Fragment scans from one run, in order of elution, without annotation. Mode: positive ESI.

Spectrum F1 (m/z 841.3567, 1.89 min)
    mz:85.026 abundance:6
    mz:113.057 abundance:10
    mz:127.036 abundance:13
    mz:141.053 abundance:5
    mz:143.069 abundance:100
    mz:144.071 abundance:9
    mz:145.042 abundance:6
    mz:173.078 abundance:9
    mz:185.082 abundance:24
    mz:203.090 abundance:55
    mz:203.131 abundance:5
    mz:204.091 abundance:10
    mz:221.099 abundance:65
    mz:222.097 abundance:5
    mz:279.141 abundance:24
    mz:383.123 abundance:6
    mz:383.161 abundance:16
    mz:441.199 abundance:20
    mz:470.083 abundance:5
    mz:545.212 abundance:6
    mz:574.077 abundance:5
    mz:712.774 abundance:7

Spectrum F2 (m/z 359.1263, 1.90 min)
    mz:97.027 abundance:4
    mz:153.025 abundance:4
    mz:166.094 abundance:4
    mz:169.019 abundance:4
    mz:169.041 abundance:4
    mz:201.003 abundance:5
    mz:205.043 abundance:5
    mz:210.081 abundance:4
    mz:216.063 abundance:4
    mz:229.061 abundance:4
    mz:238.079 abundance:4
    mz:249.074 abundance:4
    mz:258.085 abundance:4
    mz:269.098 abundance:21
    mz:294.197 abundance:4
    mz:299.886 abundance:4
    mz:321.101 abundance:5
    mz:329.119 abundance:7
    mz:334.650 abundance:4
    mz:350.122 abundance:7
    mz:357.191 abundance:4
    mz:359.127 abundance:100

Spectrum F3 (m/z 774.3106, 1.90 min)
    mz:97.024 abundance:9
    mz:113.059 abundance:12
    mz:127.023 abundance:7
    mz:129.028 abundance:7
    mz:143.068 abundance:100
    mz:145.048 abundance:10
    mz:164.066 abundance:7
    mz:185.079 abundance:22
    mz:203.086 abundance:46
    mz:221.100 abundance:54
    mz:229.064 abundance:10
    mz:232.074 abundance:8
    mz:250.081 abundance:6
    mz:383.154 abundance:34
    mz:385.151 abundance:7
    mz:452.166 abundance:8
    mz:535.570 abundance:7
    mz:545.214 abundance:7
    mz:545.249 abundance:9
    mz:582.477 abundance:7
    mz:593.207 abundance:7
    mz:603.251 abundance:10

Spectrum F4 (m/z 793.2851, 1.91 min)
    mz:143.066 abundance:14
    mz:145.049 abundance:11
    mz:157.011 abundance:9
    mz:220.009 abundance:9
    mz:233.050 abundance:10
    mz:241.037 abundance:9
    mz:243.970 abundance:9
    mz:249.083 abundance:10
    mz:259.044 abundance:15
    mz:301.087 abundance:15
    mz:303.121 abundance:10
    mz:306.690 abundance:11
    mz:321.100 abundance:17
    mz:382.091 abundance:10
    mz:392.082 abundance:9
    mz:440.159 abundance:12
    mz:490.120 abundance:11
    mz:512.178 abundance:19
    mz:514.183 abundance:12
    mz:593.200 abundance:21
    mz:602.224 abundance:17
    mz:793.288 abundance:100

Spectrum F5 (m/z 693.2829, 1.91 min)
    mz:97.024 abundance:26
    mz:127.038 abundance:16
    mz:143.068 abundance:100
    mz:145.048 abundance:28
    mz:163.062 abundance:7
    mz:185.079 abundance:24
    mz:203.091 abundance:97
    mz:221.099 abundance:64
    mz:246.996 abundance:7
    mz:275.148 abundance:8
    mz:359.126 abundance:12
    mz:379.096 abundance:10
    mz:383.153 abundance:36
    mz:384.168 abundance:11
    mz:411.139 abundance:6
    mz:442.208 abundance:8
    mz:536.947 abundance:7
    mz:545.195 abundance:9
    mz:562.357 abundance:6
    mz:604.231 abundance:14
    mz:615.620 abundance:6
    mz:690.561 abundance:7

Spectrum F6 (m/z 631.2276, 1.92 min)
    mz:97.027 abundance:10
    mz:200.040 abundance:9
    mz:211.054 abundance:12
    mz:220.027 abundance:9
    mz:224.038 abundance:11
    mz:259.049 abundance:29
    mz:269.100 abundance:10
    mz:277.036 abundance:9
    mz:312.094 abundance:9
    mz:321.101 abundance:8
    mz:329.079 abundance:11
    mz:335.111 abundance:11
    mz:402.146 abundance:11
    mz:431.526 abundance:13
    mz:440.101 abundance:8
    mz:452.078 abundance:13
    mz:518.075 abundance:10
    mz:521.172 abundance:9
    mz:559.139 abundance:9
    mz:575.846 abundance:12
    mz:603.228 abundance:9
    mz:631.230 abundance:100

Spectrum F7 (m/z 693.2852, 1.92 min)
    mz:85.026 abundance:10
    mz:97.027 abundance:20
    mz:98.031 abundance:6
    mz:113.057 abundance:13
    mz:127.034 abundance:10
    mz:127.073 abundance:11
    mz:143.069 abundance:100
    mz:145.044 abundance:14
    mz:163.054 abundance:8
    mz:185.077 abundance:27
    mz:203.087 abundance:22
    mz:204.102 abundance:6
    mz:221.101 abundance:59
    mz:222.110 abundance:29
    mz:309.106 abundance:6
    mz:326.109 abundance:6
    mz:341.754 abundance:7
    mz:383.152 abundance:34
    mz:441.194 abundance:10
    mz:480.130 abundance:8
    mz:523.203 abundance:6
    mz:569.142 abundance:7

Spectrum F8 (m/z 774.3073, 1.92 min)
    mz:85.027 abundance:16
    mz:97.025 abundance:29
    mz:143.066 abundance:100
    mz:145.046 abundance:39
    mz:163.066 abundance:12
    mz:181.020 abundance:11
    mz:185.081 abundance:31
    mz:203.088 abundance:38
    mz:221.101 abundance:61
    mz:222.101 abundance:12
    mz:365.068 abundance:12
    mz:383.153 abundance:16
    mz:384.154 abundance:14
    mz:440.145 abundance:24
    mz:441.193 abundance:17
    mz:545.199 abundance:24
    mz:550.544 abundance:11
    mz:555.897 abundance:11
    mz:572.426 abundance:12
    mz:603.245 abundance:11
    mz:681.203 abundance:11
    mz:707.273 abundance:15

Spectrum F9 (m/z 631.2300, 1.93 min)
    mz:141.055 abundance:7
    mz:161.005 abundance:7
    mz:198.075 abundance:8
    mz:203.092 abundance:10
    mz:211.024 abundance:7
    mz:241.037 abundance:9
    mz:259.037 abundance:14
    mz:278.098 abundance:8
    mz:321.103 abundance:10
    mz:330.100 abundance:10
    mz:350.128 abundance:12
    mz:359.119 abundance:10
    mz:360.129 abundance:8
    mz:440.150 abundance:14
    mz:446.015 abundance:8
    mz:492.150 abundance:11
    mz:503.177 abundance:7
    mz:514.979 abundance:7
    mz:521.687 abundance:8
    mz:539.140 abundance:12
    mz:629.260 abundance:12
    mz:631.231 abundance:100

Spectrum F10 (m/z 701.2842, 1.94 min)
    mz:143.068 abundance:10
    mz:203.094 abundance:8
    mz:254.145 abundance:4
    mz:350.123 abundance:9
    mz:358.373 abundance:4
    mz:359.114 abundance:5
    mz:405.147 abundance:4
    mz:407.136 abundance:5
    mz:441.195 abundance:6
    mz:442.152 abundance:4
    mz:501.176 abundance:4
    mz:521.221 abundance:4
    mz:535.128 abundance:4
    mz:562.233 abundance:4
    mz:575.196 abundance:5
    mz:597.218 abundance:4
    mz:607.115 abundance:4
    mz:614.221 abundance:4
    mz:641.254 abundance:5
    mz:669.628 abundance:4
    mz:698.272 abundance:6
    mz:701.289 abundance:100

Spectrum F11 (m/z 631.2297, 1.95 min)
    mz:87.040 abundance:5
    mz:198.018 abundance:5
    mz:211.021 abundance:6
    mz:219.067 abundance:4
    mz:257.062 abundance:4
    mz:292.051 abundance:4
    mz:321.099 abundance:10
    mz:332.105 abundance:6
    mz:351.123 abundance:7
    mz:367.109 abundance:5
    mz:380.212 abundance:4
    mz:400.101 abundance:6
    mz:431.659 abundance:6
    mz:440.161 abundance:4
    mz:455.134 abundance:4
    mz:512.660 abundance:6
    mz:523.478 abundance:4
    mz:560.853 abundance:5
    mz:562.151 abundance:5
    mz:572.086 abundance:7
    mz:589.011 abundance:5
    mz:631.235 abundance:100

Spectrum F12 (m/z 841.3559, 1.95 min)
    mz:85.027 abundance:9
    mz:113.059 abundance:5
    mz:117.050 abundance:5
    mz:119.066 abundance:5
    mz:127.036 abundance:9
    mz:139.077 abundance:7
    mz:143.068 abundance:100
    mz:145.047 abundance:5
    mz:167.069 abundance:6
    mz:173.080 abundance:5
    mz:185.080 abundance:16
    mz:186.079 abundance:5
    mz:203.090 abundance:33
    mz:221.099 abundance:68
    mz:222.103 abundance:11
    mz:223.101 abundance:5
    mz:243.123 abundance:13
    mz:279.141 abundance:27
    mz:383.156 abundance:13
    mz:384.159 abundance:8
    mz:441.194 abundance:32
    mz:609.622 abundance:4

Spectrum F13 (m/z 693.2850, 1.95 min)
    mz:85.025 abundance:12
    mz:91.037 abundance:6
    mz:97.026 abundance:39
    mz:103.038 abundance:14
    mz:127.038 abundance:14
    mz:129.054 abundance:6
    mz:143.068 abundance:100
    mz:144.072 abundance:17
    mz:145.045 abundance:15
    mz:185.079 abundance:26
    mz:203.089 abundance:68
    mz:204.087 abundance:6
    mz:221.100 abundance:49
    mz:222.104 abundance:14
    mz:248.140 abundance:9
    mz:279.145 abundance:8
    mz:325.113 abundance:12
    mz:327.119 abundance:5
    mz:383.154 abundance:36
    mz:495.162 abundance:6
    mz:603.235 abundance:5
    mz:631.104 abundance:8

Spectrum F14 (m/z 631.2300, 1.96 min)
    mz:87.045 abundance:5
    mz:97.025 abundance:5
    mz:143.069 abundance:5
    mz:155.071 abundance:5
    mz:173.036 abundance:5
    mz:243.081 abundance:6
    mz:249.087 abundance:7
    mz:259.051 abundance:7
    mz:263.152 abundance:7
    mz:293.094 abundance:6
    mz:315.994 abundance:5
    mz:321.102 abundance:8
    mz:350.120 abundance:6
    mz:402.111 abundance:6
    mz:411.135 abundance:9
    mz:431.150 abundance:29
    mz:440.153 abundance:16
    mz:441.194 abundance:5
    mz:472.137 abundance:6
    mz:493.163 abundance:5
    mz:569.182 abundance:7
    mz:631.224 abundance:100

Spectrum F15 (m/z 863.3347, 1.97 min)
    mz:97.024 abundance:10
    mz:203.080 abundance:6
    mz:258.087 abundance:5
    mz:279.145 abundance:12
    mz:405.116 abundance:7
    mz:413.077 abundance:6
    mz:440.657 abundance:6
    mz:464.771 abundance:7
    mz:487.158 abundance:5
    mz:565.059 abundance:7
    mz:593.710 abundance:6
    mz:598.216 abundance:5
    mz:613.440 abundance:7
    mz:683.270 abundance:5
    mz:712.248 abundance:6
    mz:716.267 abundance:6
    mz:719.841 abundance:5
    mz:759.265 abundance:5
    mz:804.308 abundance:5
    mz:814.748 abundance:7
    mz:861.331 abundance:5
    mz:863.342 abundance:100

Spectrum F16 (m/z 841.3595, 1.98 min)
    mz:85.026 abundance:9
    mz:97.024 abundance:12
    mz:101.059 abundance:7
    mz:113.059 abundance:9
    mz:127.037 abundance:7
    mz:143.070 abundance:100
    mz:144.072 abundance:9
    mz:145.046 abundance:10
    mz:161.081 abundance:9
    mz:167.072 abundance:9
    mz:173.084 abundance:7
    mz:179.093 abundance:9
    mz:185.080 abundance:39
    mz:203.089 abundance:31
    mz:221.099 abundance:40
    mz:261.135 abundance:11
    mz:279.142 abundance:74
    mz:280.148 abundance:12
    mz:325.116 abundance:10
    mz:383.155 abundance:23
    mz:384.167 abundance:10
    mz:441.194 abundance:28

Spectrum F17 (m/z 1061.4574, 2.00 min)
    mz:113.056 abundance:25
    mz:143.069 abundance:82
    mz:144.074 abundance:21
    mz:155.070 abundance:14
    mz:185.079 abundance:39
    mz:186.085 abundance:16
    mz:203.090 abundance:98
    mz:221.099 abundance:100
    mz:222.049 abundance:10
    mz:279.142 abundance:75
    mz:383.152 abundance:17
    mz:441.206 abundance:29
    mz:463.120 abundance:12
    mz:499.230 abundance:11
    mz:631.241 abundance:13
    mz:701.283 abundance:18
    mz:712.267 abundance:14
    mz:788.277 abundance:11
    mz:824.342 abundance:11
    mz:912.773 abundance:11
    mz:918.143 abundance:15
    mz:935.711 abundance:11

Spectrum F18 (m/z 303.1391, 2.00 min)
    mz:98.971 abundance:7
    mz:127.036 abundance:7
    mz:141.104 abundance:10
    mz:157.096 abundance:9
    mz:164.094 abundance:9
    mz:167.035 abundance:8
    mz:174.050 abundance:9
    mz:200.887 abundance:10
    mz:217.031 abundance:9
    mz:220.885 abundance:6
    mz:224.092 abundance:8
    mz:227.094 abundance:7
    mz:231.072 abundance:7
    mz:234.113 abundance:8
    mz:239.112 abundance:10
    mz:240.986 abundance:8
    mz:259.118 abundance:8
    mz:282.037 abundance:10
    mz:283.158 abundance:7
    mz:287.136 abundance:6
    mz:295.182 abundance:9
    mz:303.140 abundance:100

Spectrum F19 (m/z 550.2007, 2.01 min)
    mz:113.062 abundance:15
    mz:161.027 abundance:9
    mz:197.075 abundance:10
    mz:205.028 abundance:11
    mz:207.015 abundance:10
    mz:229.034 abundance:13
    mz:235.060 abundance:10
    mz:252.024 abundance:9
    mz:259.044 abundance:11
    mz:269.092 abundance:12
    mz:273.142 abundance:9
    mz:307.090 abundance:12
    mz:319.062 abundance:9
    mz:327.090 abundance:9
    mz:337.083 abundance:11
    mz:359.128 abundance:11
    mz:371.073 abundance:8
    mz:401.372 abundance:13
    mz:403.055 abundance:10
    mz:460.158 abundance:9
    mz:526.178 abundance:10
    mz:550.202 abundance:100

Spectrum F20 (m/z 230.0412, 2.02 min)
    mz:87.098 abundance:6
    mz:116.069 abundance:7
    mz:126.983 abundance:6
    mz:150.068 abundance:11
    mz:160.970 abundance:10
    mz:164.948 abundance:9
    mz:207.019 abundance:6
    mz:230.039 abundance:100

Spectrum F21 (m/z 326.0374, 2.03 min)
    mz:155.115 abundance:10
    mz:161.075 abundance:14
    mz:165.109 abundance:10
    mz:188.012 abundance:14
    mz:206.972 abundance:13
    mz:219.019 abundance:10
    mz:229.016 abundance:11
    mz:233.032 abundance:11
    mz:246.044 abundance:26
    mz:247.979 abundance:17
    mz:252.003 abundance:14
    mz:260.017 abundance:18
    mz:261.029 abundance:11
    mz:264.002 abundance:10
    mz:279.019 abundance:19
    mz:280.034 abundance:15
    mz:295.015 abundance:20
    mz:305.096 abundance:10
    mz:308.023 abundance:42
    mz:309.029 abundance:11
    mz:324.174 abundance:10
    mz:326.033 abundance:100

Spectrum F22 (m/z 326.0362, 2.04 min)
    mz:87.041 abundance:8
    mz:115.074 abundance:9
    mz:160.095 abundance:7
    mz:167.117 abundance:10
    mz:177.104 abundance:7
    mz:189.970 abundance:7
    mz:199.076 abundance:7
    mz:214.052 abundance:7
    mz:232.023 abundance:10
    mz:233.036 abundance:18
    mz:234.040 abundance:8
    mz:246.040 abundance:20
    mz:261.028 abundance:23
    mz:264.012 abundance:20
    mz:279.998 abundance:21
    mz:282.033 abundance:23
    mz:282.182 abundance:10
    mz:285.055 abundance:7
    mz:308.146 abundance:7
    mz:309.025 abundance:7
    mz:324.132 abundance:7
    mz:326.033 abundance:100

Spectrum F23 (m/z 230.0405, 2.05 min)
    mz:132.065 abundance:9
    mz:136.073 abundance:12
    mz:143.049 abundance:8
    mz:198.107 abundance:15
    mz:206.116 abundance:12
    mz:210.047 abundance:10
    mz:211.127 abundance:5
    mz:212.098 abundance:16
    mz:230.040 abundance:100

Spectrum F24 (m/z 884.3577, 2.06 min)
    mz:97.027 abundance:23
    mz:127.038 abundance:14
    mz:143.067 abundance:100
    mz:144.073 abundance:9
    mz:145.054 abundance:16
    mz:185.079 abundance:46
    mz:203.088 abundance:82
    mz:204.093 abundance:11
    mz:221.099 abundance:81
    mz:222.106 abundance:8
    mz:279.147 abundance:17
    mz:325.108 abundance:11
    mz:383.155 abundance:46
    mz:384.159 abundance:13
    mz:441.198 abundance:18
    mz:442.203 abundance:10
    mz:603.248 abundance:8
    mz:604.243 abundance:8
    mz:631.726 abundance:10
    mz:712.258 abundance:10
    mz:766.308 abundance:8
    mz:823.343 abundance:9

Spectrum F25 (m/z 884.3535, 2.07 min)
    mz:97.024 abundance:16
    mz:113.055 abundance:7
    mz:127.037 abundance:15
    mz:143.069 abundance:96
    mz:144.074 abundance:14
    mz:145.046 abundance:11
    mz:155.066 abundance:12
    mz:163.058 abundance:9
    mz:167.072 abundance:9
    mz:185.086 abundance:13
    mz:203.088 abundance:45
    mz:204.096 abundance:8
    mz:221.099 abundance:100
    mz:222.110 abundance:8
    mz:279.147 abundance:14
    mz:383.153 abundance:42
    mz:384.171 abundance:11
    mz:441.190 abundance:19
    mz:442.198 abundance:13
    mz:509.151 abundance:7
    mz:545.195 abundance:9
    mz:603.256 abundance:11

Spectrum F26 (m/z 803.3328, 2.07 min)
    mz:97.027 abundance:23
    mz:113.055 abundance:7
    mz:143.067 abundance:77
    mz:144.071 abundance:7
    mz:145.047 abundance:10
    mz:163.060 abundance:8
    mz:173.081 abundance:10
    mz:185.079 abundance:45
    mz:203.088 abundance:77
    mz:221.100 abundance:100
    mz:222.102 abundance:16
    mz:243.122 abundance:9
    mz:259.050 abundance:6
    mz:279.142 abundance:28
    mz:383.157 abundance:18
    mz:424.094 abundance:7
    mz:441.193 abundance:20
    mz:545.214 abundance:8
    mz:566.104 abundance:7
    mz:591.192 abundance:7
    mz:603.261 abundance:9
    mz:653.683 abundance:7

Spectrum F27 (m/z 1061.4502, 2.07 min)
    mz:85.025 abundance:17
    mz:97.024 abundance:11
    mz:113.055 abundance:10
    mz:143.067 abundance:100
    mz:155.065 abundance:26
    mz:173.081 abundance:9
    mz:185.078 abundance:32
    mz:186.082 abundance:9
    mz:203.090 abundance:74
    mz:204.092 abundance:14
    mz:221.101 abundance:99
    mz:222.104 abundance:22
    mz:279.143 abundance:63
    mz:326.032 abundance:9
    mz:383.156 abundance:27
    mz:441.196 abundance:74
    mz:442.202 abundance:17
    mz:499.238 abundance:12
    mz:506.015 abundance:9
    mz:621.250 abundance:10
    mz:661.285 abundance:10
    mz:793.277 abundance:11

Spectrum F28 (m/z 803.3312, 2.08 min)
    mz:85.027 abundance:6
    mz:97.025 abundance:38
    mz:113.054 abundance:7
    mz:117.052 abundance:6
    mz:143.067 abundance:100
    mz:144.070 abundance:11
    mz:145.041 abundance:8
    mz:163.060 abundance:12
    mz:185.077 abundance:24
    mz:186.079 abundance:7
    mz:203.090 abundance:63
    mz:221.099 abundance:99
    mz:243.126 abundance:8
    mz:279.141 abundance:36
    mz:326.101 abundance:7
    mz:383.152 abundance:62
    mz:385.155 abundance:6
    mz:441.192 abundance:19
    mz:442.204 abundance:10
    mz:545.206 abundance:7
    mz:546.213 abundance:7
    mz:603.249 abundance:12

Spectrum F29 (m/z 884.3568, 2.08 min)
    mz:143.010 abundance:7
    mz:143.068 abundance:100
    mz:145.045 abundance:18
    mz:163.060 abundance:7
    mz:173.080 abundance:11
    mz:185.077 abundance:32
    mz:203.091 abundance:65
    mz:204.096 abundance:18
    mz:221.101 abundance:70
    mz:222.113 abundance:7
    mz:259.045 abundance:7
    mz:279.144 abundance:14
    mz:325.112 abundance:18
    mz:383.155 abundance:44
    mz:384.162 abundance:15
    mz:441.199 abundance:25
    mz:442.206 abundance:8
    mz:545.206 abundance:18
    mz:567.246 abundance:7
    mz:603.246 abundance:16
    mz:667.092 abundance:8
    mz:869.310 abundance:8

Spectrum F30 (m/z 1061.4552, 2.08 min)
    mz:97.028 abundance:25
    mz:127.034 abundance:7
    mz:143.068 abundance:100
    mz:145.047 abundance:9
    mz:155.070 abundance:6
    mz:173.079 abundance:10
    mz:185.079 abundance:45
    mz:186.081 abundance:13
    mz:203.087 abundance:28
    mz:221.099 abundance:80
    mz:222.104 abundance:9
    mz:261.142 abundance:6
    mz:279.142 abundance:39
    mz:350.130 abundance:7
    mz:383.158 abundance:25
    mz:384.154 abundance:6
    mz:401.164 abundance:8
    mz:441.201 abundance:69
    mz:442.203 abundance:20
    mz:603.264 abundance:12
    mz:661.290 abundance:14
    mz:831.332 abundance:8

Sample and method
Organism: Homo sapiens
MS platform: maXis
Study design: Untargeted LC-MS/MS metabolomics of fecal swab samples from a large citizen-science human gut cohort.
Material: feces
Extract: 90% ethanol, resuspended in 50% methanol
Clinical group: unhealthy (not otherwise specified)
Dataset: AmericanGut3K dataset
